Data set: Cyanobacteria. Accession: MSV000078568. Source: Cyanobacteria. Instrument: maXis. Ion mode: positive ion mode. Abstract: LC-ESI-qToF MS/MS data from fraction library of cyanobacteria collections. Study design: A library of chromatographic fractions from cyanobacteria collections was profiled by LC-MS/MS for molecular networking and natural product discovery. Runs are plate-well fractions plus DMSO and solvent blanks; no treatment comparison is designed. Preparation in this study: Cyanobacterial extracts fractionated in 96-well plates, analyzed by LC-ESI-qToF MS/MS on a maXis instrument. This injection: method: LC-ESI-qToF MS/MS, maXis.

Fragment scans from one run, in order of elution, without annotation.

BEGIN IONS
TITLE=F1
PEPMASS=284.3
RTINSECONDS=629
95.1 2
98.1 2
192.1 2
200.9 2
205.8 2
233.9 3
243.9 2
265.3 2
267.2 2
284.3 100
END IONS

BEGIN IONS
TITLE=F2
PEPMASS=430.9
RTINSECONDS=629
48.2 8
139.2 10
159.0 22
182.9 9
191.1 9
227.0 100
294.9 15
311.3 10
315.3 10
362.9 8
END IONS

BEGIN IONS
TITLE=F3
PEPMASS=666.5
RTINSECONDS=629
72.6 7
129.7 7
155.1 7
227.0 16
287.2 7
307.1 7
362.9 11
364.0 7
605.3 7
666.5 100
END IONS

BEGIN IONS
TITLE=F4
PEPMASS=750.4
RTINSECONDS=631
227.0 23
260.9 10
679.4 13
693.4 15
709.4 100
710.4 85
711.4 47
712.4 12
732.0 11
746.6 14
END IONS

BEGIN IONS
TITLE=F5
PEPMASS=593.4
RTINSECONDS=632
193.1 5
195.1 10
213.1 13
367.1 4
456.8 8
481.3 5
524.9 5
533.4 4
591.4 69
593.4 100
END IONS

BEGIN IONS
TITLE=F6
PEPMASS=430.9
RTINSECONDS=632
149.1 7
159.0 28
159.0 10
184.9 13
191.1 8
226.9 100
228.0 13
320.9 7
367.2 10
389.0 7
END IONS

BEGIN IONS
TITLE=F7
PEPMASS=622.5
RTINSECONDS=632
227.0 7
243.1 8
272.0 7
341.4 7
417.9 7
444.8 6
521.6 7
584.9 7
620.5 8
622.5 100
END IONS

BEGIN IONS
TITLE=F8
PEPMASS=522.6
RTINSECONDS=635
184.9 4
191.1 6
210.1 4
250.1 8
252.9 4
270.3 5
278.1 9
408.3 6
520.4 18
522.6 100
END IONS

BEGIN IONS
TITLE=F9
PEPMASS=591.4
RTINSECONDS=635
149.1 15
167.1 12
184.9 11
252.9 10
333.2 10
367.1 11
479.3 20
533.4 12
588.4 10
591.4 100
END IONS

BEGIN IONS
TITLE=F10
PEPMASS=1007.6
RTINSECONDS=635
227.0 6
438.5 6
702.9 5
939.6 100
940.6 74
941.4 5
941.6 29
942.6 11
952.7 5
1007.6 38
END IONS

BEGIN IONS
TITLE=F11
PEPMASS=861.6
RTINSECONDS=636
415.2 100
471.2 100
472.2 37
527.3 90
528.3 52
637.3 39
693.4 60
749.4 56
800.5 38
861.6 48
END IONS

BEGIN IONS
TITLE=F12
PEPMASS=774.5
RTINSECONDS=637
249.1 16
259.1 16
277.1 24
306.2 17
307.2 17
602.4 20
662.4 16
714.5 32
772.5 51
774.5 100
END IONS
